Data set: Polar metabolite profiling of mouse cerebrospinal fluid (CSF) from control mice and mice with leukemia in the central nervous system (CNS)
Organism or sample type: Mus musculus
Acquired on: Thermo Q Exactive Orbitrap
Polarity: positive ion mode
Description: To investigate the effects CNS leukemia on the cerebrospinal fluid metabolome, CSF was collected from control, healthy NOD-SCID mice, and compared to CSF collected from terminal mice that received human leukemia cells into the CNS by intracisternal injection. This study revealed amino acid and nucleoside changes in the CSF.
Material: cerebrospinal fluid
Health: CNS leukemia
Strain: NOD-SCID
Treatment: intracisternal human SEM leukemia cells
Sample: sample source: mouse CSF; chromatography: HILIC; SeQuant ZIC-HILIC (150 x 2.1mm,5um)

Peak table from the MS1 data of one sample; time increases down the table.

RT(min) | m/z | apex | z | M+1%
3.55 | 271.109 | 1.4e6 | - | -
3.55 | 120.068 | 1.3e6 | - | -
3.55 | 279.058 | 1.1e6 | - | -
3.55 | 271.176 | 9.4e5 | - | -
3.55 | 113.102 | 8.9e5 | - | -
3.55 | 113.064 | 7.4e5 | - | -
3.55 | 106.086 | 6.9e5 | - | -
3.55 | 286.103 | 6.4e5 | - | -
3.55 | 432.280 | 4.4e5 | - | -
3.55 | 412.126 | 4.4e5 | - | -
3.55 | 376.165 | 4.1e5 | - | -
3.55 | 112.112 | 3.9e5 | - | -
3.55 | 129.074 | 3.6e5 | - | -
3.55 | 114.077 | 2.9e5 | - | -
3.55 | 207.099 | 2.5e5 | - | -
3.55 | 310.075 | 2.4e5 | - | -
3.58 | 211.088 | 1.3e6 | - | -
3.58 | 482.904 | 1.0e6 | - | -
3.58 | 154.061 | 1.0e6 | - | -
3.58 | 298.091 | 7.1e5 | - | -
3.58 | 468.903 | 4.9e5 | - | -
3.58 | 113.063 | 4.6e5 | - | -
3.58 | 498.879 | 3.9e5 | - | -
3.58 | 258.116 | 3.7e5 | - | -
3.61 | 288.693 | 1.1e6 | - | -
3.61 | 218.102 | 8.8e5 | - | -
3.61 | 234.077 | 4.7e5 | - | -
3.61 | 185.056 | 2.5e5 | - | -
3.61 | 74.097 | 2.4e5 | - | -
3.63 | 113.068 | 2.4e6 | - | -
3.63 | 111.044 | 1.7e6 | - | -
3.63 | 113.076 | 1.1e6 | - | -
3.63 | 100.076 | 1.0e6 | - | -
3.63 | 878.875 | 1.0e6 | 1 | 47
3.63 | 289.065 | 1.0e6 | - | -
3.63 | 305.141 | 8.0e5 | - | -
3.63 | 113.077 | 7.6e5 | - | -
3.63 | 137.046 | 6.5e5 | - | -
3.63 | 190.154 | 5.9e5 | - | -
3.63 | 185.105 | 5.1e5 | - | -
